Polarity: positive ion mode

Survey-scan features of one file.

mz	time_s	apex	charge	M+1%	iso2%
158.964	6	8.0e1	-	-	-
113.967	31	5.2e1	-	-	-
158.963	38	7.2e1	-	-	-
639.886	42	2.6e2	-	-	-
498.913	42	4.9e1	-	-	-
640.888	43	3.6e2	-	-	-
182.963	43	3.4e2	-	-	-
111.011	43	3.1e2	-	-	-
200.975	43	3.1e2	-	-	-
112.008	43	2.9e2	-	-	-
140.963	43	2.6e2	1	19	-
641.882	43	2.4e2	-	-	-
213.918	43	2.1e2	-	-	-
671.842	43	2.0e2	1	64	38
669.847	43	2.0e2	-	-	-
225.989	43	1.9e2	-	-	-
642.883	43	1.9e2	-	-	-
384.932	43	1.5e2	-	-	-
268.950	43	1.5e2	-	-	-
151.037	43	1.5e2	-	-	-
184.964	43	1.3e2	-	-	-
114.990	43	1.3e2	-	-	-
183.966	43	1.3e2	-	-	-
415.886	43	8.6e1	-	-	-
412.926	43	7.6e1	-	-	-
270.954	43	6.9e1	-	-	-
269.951	43	6.8e1	-	-	-
612.894	43	6.1e1	-	-	-
611.892	43	5.2e1	-	-	-
556.860	43	5.0e1	-	-	-
701.805	43	4.9e1	-	-	-
110.000	43	8.1e2	-	-	-
223.989	43	5.1e2	-	-	-
382.932	43	1.9e2	-	-	-
224.993	43	1.8e2	-	-	-
413.888	43	1.6e2	-	-	-
128.022	43	1.6e2	-	-	-
670.851	43	1.4e2	-	-	-
383.937	43	1.3e2	-	-	-
129.036	43	8.6e1	-	-	-
525.910	43	6.9e1	-	-	-
256.943	43	6.0e1	-	-	-
110.267	43	5.5e1	-	-	-
610.885	43	5.4e1	-	-	-
254.947	44	2.4e2	-	-	-
202.976	44	1.0e2	-	-	-
527.887	44	8.3e1	-	-	-
112.970	44	8.0e1	-	-	-
555.864	44	5.5e1	-	-	-
386.928	44	4.8e1	-	-	-
100.027	44	5.1e1	-	-	-
320.868	46	8.2e2	-	-	-
526.762	46	2.3e2	-	-	-
542.735	47	5.8e2	-	-	-
458.774	47	4.9e2	-	-	-
544.732	47	3.2e2	-	-	-
274.879	47	1.9e2	-	-	-
546.734	47	7.2e1	-	-	-
610.726	47	6.4e1	-	-	-
358.844	47	6.2e1	-	-	-
290.848	47	2.4e3	-	-	-
206.884	48	1.5e3	-	-	-
122.925	48	9.1e2	-	-	-
292.851	48	8.3e2	-	-	-
208.888	48	4.4e2	-	-	-
548.699	48	2.2e2	-	-	-
460.772	48	2.1e2	-	-	-
124.926	48	1.7e2	-	-	-
294.850	48	1.1e2	-	-	-
958.490	48	6.7e1	-	-	-
706.596	48	1.2e2	-	-	-
208.974	49	1.5e3	-	-	-
112.898	49	5.2e2	-	-	-
204.873	49	2.1e2	-	-	-
185.035	50	4.4e2	-	-	-
171.019	50	3.6e2	-	-	-
296.072	50	7.7e1	-	-	-
174.896	51	1.3e2	-	-	-
148.060	51	4.7e2	-	-	-
130.049	51	4.2e2	-	-	-
102.056	51	1.1e2	-	-	-
104.070	51	9.8e1	-	-	-
310.831	51	8.7e1	-	-	-
149.068	51	5.3e1	-	-	-
120.068	51	5.2e1	-	-	-
147.077	52	3.7e2	-	-	-
215.021	52	1.7e2	-	-	-
219.029	52	2.0e2	-	-	-
455.119	53	4.5e2	-	-	-
293.069	54	3.9e2	-	-	-
138.055	54	2.3e2	-	-	-
203.152	54	8.7e1	-	-	-
489.196	55	2.6e2	-	-	-
462.185	55	5.8e1	-	-	-
276.122	55	4.7e2	-	-	-
325.114	55	4.5e2	-	-	-
116.073	55	3.1e2	-	-	-
490.183	55	3.1e2	1	23	-
343.128	55	2.2e2	-	-	-
503.214	55	2.0e2	-	-	-
127.041	55	1.9e2	-	-	-
145.052	55	1.1e2	-	-	-
123.058	55	1.1e2	-	-	-
163.062	55	8.8e1	-	-	-
783.224	55	7.6e1	-	-	-
261.043	55	7.2e1	-	-	-
217.132	55	6.1e1	-	-	-
432.181	55	5.2e1	-	-	-
348.072	56	8.6e2	-	-	-
543.137	56	7.2e2	1	27	16
349.080	56	1.3e2	-	-	-
1407.428	56	1.2e2	-	-	-
476.169	56	1.1e2	-	-	-
484.121	56	7.5e1	-	-	-
885.256	56	6.5e1	-	-	-
265.023	56	6.2e1	-	-	-
381.066	56	3.4e3	-	-	-
382.084	56	8.6e2	-	-	-
383.083	56	6.5e2	1	21	-
723.200	56	4.7e2	1	31	16
365.108	56	3.5e2	1	15	-
1065.326	56	1.9e2	-	-	-
475.184	56	1.1e2	-	-	-
133.063	56	9.9e1	-	-	-
707.217	56	9.6e1	-	-	-
1066.316	56	8.3e1	-	-	-
738.150	56	6.7e1	1	66	-
613.158	56	6.5e1	-	-	-
460.207	57	3.5e2	-	-	-
204.138	57	5.4e1	-	-	-
118.087	57	1.9e2	1	8	-
859.128	57	1.2e2	1	26	-
1201.260	57	6.6e1	-	-	-
585.112	58	9.5e1	-	-	-
242.991	58	6.0e2	-	-	-
623.067	58	1.7e2	-	-	-
517.013	58	1.4e2	-	-	-
280.948	58	1.2e2	-	-	-
169.014	58	6.4e1	-	-	-
244.994	58	6.0e1	-	-	-
277.037	59	1.8e2	-	-	-
277.035	59	1.9e2	-	-	-
517.008	60	1.4e2	-	-	-
130.050	62	5.8e1	-	-	-
396.041	63	5.2e1	-	-	-
543.133	73	7.4e1	-	-	-
325.049	74	5.8e1	-	-	-
276.124	74	8.2e1	-	-	-
348.070	80	9.0e2	-	-	-
118.087	80	1.7e2	-	-	-
217.133	80	6.5e1	-	-	-
484.119	80	1.2e2	-	-	-
277.035	80	9.7e1	-	-	-
161.093	80	6.9e1	-	-	-
185.010	81	1.5e2	-	-	-
150.059	85	1.3e2	-	-	-
133.033	85	8.2e1	-	-	-
242.992	90	2.4e2	-	-	-
169.014	90	2.0e2	-	-	-
449.979	90	8.6e1	-	-	-
462.981	90	7.5e1	-	-	-
113.027	90	6.4e1	-	-	-
143.035	90	6.0e1	-	-	-
222.060	90	4.8e1	-	-	-
393.988	91	1.5e2	-	-	-
437.977	91	1.4e2	-	-	-
157.014	91	5.8e1	-	-	-
129.020	92	1.3e2	-	-	-
139.004	92	1.2e2	-	-	-
230.994	92	5.0e1	-	-	-
337.095	94	1.4e2	-	-	-
130.052	94	5.9e1	-	-	-
337.092	95	1.4e2	-	-	-
141.960	107	5.6e1	-	-	-
123.045	108	2.5e2	-	-	-
330.058	108	5.9e1	-	-	-
322.087	109	4.4e2	2	27	-
643.176	109	3.4e2	-	-	-
323.085	109	9.2e1	-	-	-
130.051	109	6.2e1	-	-	-
696.083	109	5.7e1	-	-	-
332.137	110	1.2e2	-	-	-
204.137	110	1.7e2	-	-	-
229.159	111	5.0e1	-	-	-
165.056	112	3.5e2	-	-	-
182.080	113	5.5e2	1	15	-
613.161	113	3.3e2	-	-	-
307.082	113	3.3e2	2	33	-
136.076	113	2.0e2	-	-	-
147.047	113	7.1e1	-	-	-
166.063	113	5.0e1	-	-	-
101.025	113	1.2e2	-	-	-
348.074	117	2.2e2	1	14	-
132.100	118	3.3e2	-	-	-
133.109	118	4.9e1	-	-	-
268.096	119	1.4e3	-	-	-
269.112	119	3.0e2	-	-	-
133.107	122	6.6e1	1	9	-
284.105	122	5.2e1	-	-	-
132.098	123	5.5e2	-	-	-
152.059	123	8.3e1	-	-	-
346.115	126	1.0e2	1	20	-
141.962	133	4.9e1	-	-	-
203.142	136	8.1e1	-	-	-
160.077	136	6.5e1	-	-	-
538.131	138	8.8e1	-	-	-
189.124	139	4.9e1	-	-	-
321.100	145	4.9e1	-	-	-
247.130	147	4.9e1	-	-	-
158.966	148	6.2e1	-	-	-
120.077	153	6.2e2	-	-	-
167.092	153	1.7e2	-	-	-
121.086	153	1.1e2	-	-	-
434.163	156	5.9e1	-	-	-
368.101	157	7.4e1	-	-	-
370.005	159	5.6e1	-	-	-
249.132	159	4.9e1	-	-	-
281.153	160	1.2e2	-	-	-
220.118	162	4.4e2	-	-	-
219.055	170	6.5e1	-	-	-
203.139	171	1.1e2	-	-	-
158.964	172	7.8e1	-	-	-
474.176	175	3.5e2	1	29	-
135.104	176	4.9e1	-	-	-
298.100	182	1.3e2	-	-	-
501.126	183	1.7e2	-	-	-
158.966	184	7.4e1	-	-	-
231.171	185	7.4e1	-	-	-
235.147	186	1.5e2	-	-	-
113.966	186	4.9e1	-	-	-
229.156	187	7.7e1	1	22	-
448.197	188	5.5e2	1	25	-
205.098	191	3.7e2	1	16	-
189.075	191	1.3e2	-	-	-
483.059	192	5.1e1	-	-	-
249.080	193	5.1e1	-	-	-
307.172	193	1.1e2	1	31	-
561.245	195	2.1e2	1	35	-
231.171	201	2.0e2	-	-	-
147.047	206	5.0e1	-	-	-
158.963	207	8.3e1	-	-	-
787.223	208	4.9e1	-	-	-
611.168	210	9.4e1	-	-	-
158.965	210	7.7e1	-	-	-
113.966	214	4.8e1	-	-	-
1161.299	216	1.8e2	-	-	-
563.146	216	1.0e2	-	-	-
580.143	216	7.9e1	-	-	-
1215.223	216	6.2e1	-	-	-
581.149	217	4.0e3	1	41	10
579.135	217	6.6e1	-	-	-
436.181	217	8.1e1	-	-	-
438.194	218	1.1e2	-	-	-
177.056	219	1.0e2	-	-	-
467.119	220	7.7e1	-	-	-
401.165	222	9.2e1	-	-	-
158.964	226	8.2e1	-	-	-
595.170	227	3.1e2	1	35	-
265.157	227	9.4e1	-	-	-
583.162	228	3.5e2	-	-	-
727.211	229	9.8e1	-	-	-
406.169	230	7.7e1	-	-	-
408.183	231	1.0e2	-	-	-
584.168	231	1.0e2	-	-	-
580.153	231	8.7e1	-	-	-
634.063	231	6.7e1	-	-	-
608.118	231	5.3e1	-	-	-
581.148	231	4.4e3	1	30	-
580.142	231	8.9e1	-	-	-
563.143	231	8.5e1	-	-	-
1162.303	231	6.4e1	-	-	-
245.189	232	1.4e2	-	-	-
566.160	233	1.9e3	1	22	-
547.146	233	1.7e2	-	-	-
1129.304	233	8.6e1	-	-	-
592.120	233	5.1e1	1	44	-
233.087	233	1.1e2	-	-	-
664.066	235	1.3e2	-	-	-
643.153	235	7.9e1	-	-	-
612.168	235	2.2e3	1	29	7
449.109	235	1.6e2	-	-	-
610.156	235	1.3e2	-	-	-
664.080	235	1.3e2	-	-	-
643.163	235	1.0e2	-	-	-
665.088	235	9.7e1	-	-	-
609.149	235	6.9e1	-	-	-
1222.333	235	6.3e1	-	-	-
611.153	236	5.6e3	-	-	-
757.215	237	1.0e2	-	-	-
757.227	238	8.8e1	1	46	-
727.211	238	5.7e1	-	-	-
422.164	238	1.1e2	-	-	-
291.179	239	6.0e1	-	-	-
595.169	240	3.7e2	-	-	-
337.060	241	1.5e2	-	-	-
209.156	241	9.8e1	-	-	-
442.134	242	6.3e1	-	-	-
653.315	242	7.1e1	-	-	-
245.188	243	2.2e2	-	-	-
452.233	243	5.6e1	-	-	-
565.151	244	4.4e3	1	33	8
547.145	244	1.2e2	-	-	-
727.210	244	1.6e2	1	46	-
340.075	245	7.1e2	-	-	-
341.085	245	1.5e2	-	-	-
731.054	245	1.3e2	-	-	-
434.021	245	6.9e1	-	-	-
1406.191	245	6.4e1	-	-	-
1068.109	245	9.9e1	1	86	36
437.995	245	9.4e1	-	-	-
431.097	246	5.3e1	-	-	-
449.104	247	2.3e3	-	-	-
450.116	247	5.7e2	1	22	4
151.043	247	5.8e1	-	-	-
773.195	248	6.8e1	-	-	-
566.161	249	2.3e3	1	24	-
547.148	249	2.4e2	1	32	-
1129.316	249	1.4e2	1	58	-
618.078	249	6.8e1	-	-	-
592.115	249	5.9e1	2	72	-
610.267	250	4.9e1	-	-	-
181.053	251	7.6e1	-	-	-
757.226	254	4.9e1	1	49	-
236.182	255	5.0e2	-	-	-
1189.336	256	5.5e1	-	-	-
596.174	257	3.6e3	1	24	-
433.117	257	4.0e2	1	24	-
648.082	257	1.7e2	-	-	-
649.088	257	1.5e2	1	35	-
1242.241	257	1.5e2	1	96	-
596.921	257	7.2e1	-	-	-
480.226	260	8.2e2	1	29	6
158.965	261	9.2e1	-	-	-
741.213	261	1.1e2	-	-	-
757.201	263	5.6e3	1	36	10
179.073	263	1.2e2	-	-	-
565.160	263	2.7e2	1	35	6
811.127	263	5.7e1	-	-	-
626.183	265	2.8e3	1	26	-
787.212	265	2.6e3	1	36	12
679.100	265	1.1e2	1	35	-
1302.261	265	8.0e1	1	87	-
482.242	265	5.3e2	1	30	7
463.127	265	1.4e2	-	-	-
678.089	266	1.4e2	-	-	-
579.175	267	6.9e1	-	-	-
480.225	267	7.5e2	1	28	-
158.963	268	8.8e1	-	-	-
611.166	269	1.0e2	-	-	-
771.214	270	6.9e1	-	-	-
683.149	271	9.9e2	1	34	10
653.135	271	1.6e2	-	-	-
596.178	271	7.6e1	-	-	-
579.179	272	7.6e1	-	-	-
279.174	272	1.2e2	-	-	-
433.115	273	7.4e2	1	21	-
496.220	274	5.3e1	-	-	-
757.202	275	2.4e2	-	-	-
787.207	275	1.1e2	-	-	-
130.969	276	5.6e1	-	-	-
233.086	278	5.3e1	-	-	-
339.074	278	3.2e2	1	25	-
311.132	279	2.6e2	-	-	-
341.143	279	2.4e2	-	-	-
323.131	279	2.0e2	-	-	-
669.170	279	9.4e1	-	-	-
137.063	279	6.3e1	-	-	-
503.193	279	9.6e2	1	30	6
757.202	279	3.2e2	1	40	-
520.198	279	1.3e2	1	26	-
538.229	279	1.1e2	1	44	-
521.208	279	4.8e1	-	-	-
758.201	280	1.3e2	-	-	-
165.057	280	5.8e1	-	-	-
147.045	281	2.4e2	-	-	-
463.127	283	6.3e2	1	25	-
449.113	284	2.3e2	-	-	-
339.078	285	1.3e2	-	-	-
479.123	285	7.6e1	-	-	-
577.159	288	6.7e1	1	36	19
207.066	289	6.5e1	-	-	-
147.047	290	1.1e2	-	-	-
801.230	290	4.8e3	1	34	10
177.058	291	6.3e1	-	-	-
795.128	291	5.3e1	-	-	-
742.208	291	2.5e3	1	28	7
493.137	292	5.6e2	1	25	-
331.084	292	4.9e2	1	20	-
775.211	292	9.6e1	-	-	-
1541.422	292	7.4e1	1	75	-
794.143	292	6.8e1	-	-	-
1511.411	292	5.2e1	-	-	-
771.202	292	1.1e4	-	-	-
772.221	292	3.6e3	1	28	6
825.132	292	8.5e1	-	-	-
824.128	293	7.3e1	-	-	-
770.204	293	4.9e1	-	-	-
655.192	294	3.4e2	1	33	9
385.134	294	1.1e2	-	-	-
515.158	297	1.8e2	1	32	-
